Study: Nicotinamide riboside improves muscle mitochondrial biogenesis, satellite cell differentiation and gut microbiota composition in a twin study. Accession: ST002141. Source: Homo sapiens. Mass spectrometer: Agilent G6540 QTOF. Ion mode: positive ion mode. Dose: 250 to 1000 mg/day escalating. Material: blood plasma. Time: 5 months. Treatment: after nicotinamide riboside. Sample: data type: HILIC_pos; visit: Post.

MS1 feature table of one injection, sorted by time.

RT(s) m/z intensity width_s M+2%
99 59.072 9.8e2 2 -
99 378.326 9.2e2 10 -
99 322.286 8.7e2 14 -
99 251.185 4.7e2 20 -
100 105.954 1.5e3 35 -
100 227.175 1.4e3 26 -
100 351.330 6.9e2 21 -
100 195.186 6.5e2 26 -
100 325.202 5.0e2 4 -
100 394.161 4.3e2 5 -
100 182.985 6.5e2 12 -
100 142.096 6.3e2 7 -
100 398.374 5.4e2 11 -
100 244.150 4.7e2 4 -
100 245.191 4.5e2 9 -
101 339.345 1.8e3 65 -
101 122.054 8.7e2 25 -
101 242.223 6.2e2 8 -
101 494.812 5.6e2 10 -
101 703.553 5.6e2 6 -
101 372.275 4.9e2 13 -
101 783.568 4.3e2 8 -
101 334.306 4.1e2 7 -
101 208.132 4.0e2 4 -
101 319.287 3.9e2 12 -
101 466.331 1.3e3 4 -
101 428.385 4.7e2 14 -
102 347.314 7.0e2 9 -
102 498.402 4.1e2 5 -
103 464.314 9.0e2 4 -
103 136.050 5.8e2 6 -
103 173.079 3.9e2 3 -
103 526.290 1.6e3 5 -
103 245.150 6.3e2 4 -
104 440.279 1.2e3 2 -
104 132.066 4.9e2 6 -
104 283.177 4.7e2 7 -
104 548.273 4.5e2 4 -
104 243.183 1.7e3 5 -
104 239.148 9.3e2 4 -
104 513.418 8.9e2 10 -
104 485.357 7.5e2 3 -
104 234.097 5.5e2 17 -
104 167.153 5.4e2 6 -
104 272.231 5.3e2 13 -
104 111.055 4.3e2 10 -
104 210.159 4.1e2 5 -
104 199.179 3.8e2 7 -
105 262.253 6.0e2 29 -
105 528.306 5.4e2 2 -
105 806.561 4.6e2 6 -
106 534.316 5.9e2 7 -
106 251.183 5.7e2 8 -
106 109.076 5.6e2 6 -
106 524.273 4.7e2 3 -
106 428.382 5.5e2 10 -
106 924.012 4.1e2 6 -
107 177.103 8.5e2 4 -
107 504.306 7.7e2 4 -
107 585.473 6.1e2 13 -
107 203.062 5.6e2 6 -
107 396.356 5.2e2 5 -
107 160.076 5.0e2 4 -
107 306.279 4.7e2 6 -
107 141.958 4.3e2 13 -
107 131.162 4.0e2 4 -
108 482.324 1.7e3 4 -
108 336.315 1.1e3 26 -
108 137.048 6.7e2 4 -
108 462.262 5.4e2 6 -
108 364.304 4.5e2 7 -
108 438.298 1.8e3 3 -
108 540.367 1.6e3 4 -
108 272.234 6.5e2 5 -
108 280.240 5.4e2 10 -
108 157.169 4.0e2 10 -
108 629.502 3.9e2 16 -
109 148.111 5.2e2 10 -
109 480.309 1.9e3 4 -
109 512.335 1.6e3 6 -
109 385.350 6.4e2 22 -
109 242.221 5.4e2 7 -
109 515.411 4.0e2 18 -
110 168.123 9.3e2 21 -
110 208.135 4.9e2 7 -
110 213.194 4.4e2 10 -
110 288.226 4.0e2 6 -
110 675.676 3.7e2 12 -
111 226.082 1.8e3 4 -
111 162.127 5.9e2 10 -
111 334.305 5.8e2 4 -
111 359.121 4.4e2 12 -
111 385.346 4.3e2 5 -
111 572.458 4.3e2 5 -
111 665.460 4.0e2 12 -
111 127.122 3.9e2 2 -
112 243.135 1.0e3 12 -
112 199.132 7.7e2 4 -
112 142.097 4.5e2 12 -
112 260.070 1.2e3 3 -
112 180.089 7.5e2 2 -
112 365.345 6.5e2 6 -
112 198.159 5.4e2 6 -
112 157.170 4.6e2 9 -
112 406.201 4.2e2 4 -
112 172.133 4.2e2 8 -
113 500.274 9.3e2 5 -
113 358.093 7.9e2 26 -
113 111.055 4.5e2 8 -
114 181.072 8.1e2 4 -
114 541.369 5.2e2 10 -
114 289.292 4.1e2 15 -
114 201.099 4.0e2 7 -
114 203.064 7.2e2 34 -
114 538.537 6.1e2 28 -
114 538.348 6.0e2 4 -
114 195.148 5.9e2 9 -
114 408.327 3.9e2 7 -
115 100.050 8.6e2 3 -
115 266.222 7.8e2 10 -
115 309.295 7.4e2 7 -
115 702.539 5.7e2 20 -
115 334.310 3.8e2 5 -
115 454.294 1.6e3 4 -
115 322.285 8.4e2 7 -
115 485.359 6.8e2 3 -
115 312.155 6.3e2 7 -
115 243.206 6.2e2 16 -
115 325.200 5.7e2 10 -
115 227.208 4.5e2 12 -
115 193.145 3.9e2 12 -
116 276.196 1.2e3 48 -
116 243.184 8.9e2 5 -
116 476.277 8.2e2 4 -
116 557.444 7.8e2 4 -
116 626.303 7.4e2 3 -
116 378.327 6.7e2 24 -
116 221.170 6.4e2 2 -
116 210.160 5.6e2 13 -
116 256.175 4.9e2 10 -
116 290.107 4.4e2 6 -
116 212.176 3.9e2 9 -
117 244.191 1.3e3 61 -
117 226.181 1.1e3 20 -
117 285.299 8.7e2 6 -
117 192.106 8.1e2 4 -
117 72.044 5.4e2 2 -
117 214.180 5.0e2 35 -
117 383.395 4.1e2 7 -
117 393.321 3.7e2 4 -
117 112.039 1.3e3 8 -
117 313.156 8.4e2 2 -
117 359.126 6.9e2 10 -
117 172.097 5.7e2 8 -
117 237.231 5.5e2 12 -
117 218.078 5.3e2 7 -
117 530.323 5.2e2 6 -
117 272.231 4.9e2 10 -
118 156.112 5.3e2 15 -
118 211.142 4.7e2 7 -
119 195.149 6.6e2 9 -
119 604.384 6.4e2 22 -
119 564.251 6.0e2 3 -
119 119.090 4.8e2 30 -
119 340.349 4.1e2 7 -
119 148.112 3.7e2 4 -
119 122.081 1.3e3 15 -
119 206.118 8.7e2 4 -
119 266.224 7.3e2 13 -
119 372.271 5.8e2 9 -
119 182.983 4.8e2 6 -
119 290.284 4.5e2 16 -
119 570.257 4.0e2 6 -
120 1027.576 4.7e2 3 -
120 251.153 4.3e2 13 -
120 462.318 3.9e2 5 -
120 337.142 1.2e3 42 -
120 363.310 8.7e2 9 -
120 550.291 8.5e2 4 -
120 174.124 5.9e2 6 -
120 176.103 5.0e2 5 -
120 429.342 4.1e2 8 -
120 213.148 3.9e2 9 -
121 352.166 1.7e3 4 -
121 601.263 5.3e2 5 -
121 115.086 4.6e2 6 -
121 131.162 3.7e2 10 -
122 540.247 6.8e2 4 -
122 591.175 4.8e2 7 -
122 534.316 1.1e3 7 -
122 257.222 6.2e2 19 -
122 708.497 5.5e2 22 -
122 472.374 4.7e2 15 -
123 157.132 6.7e2 4 -
123 213.195 6.3e2 9 -
123 229.198 6.8e2 46 -
123 759.570 6.0e2 6 -
124 497.345 8.6e2 18 -
124 312.159 7.1e2 4 -
125 180.102 8.9e2 6 -
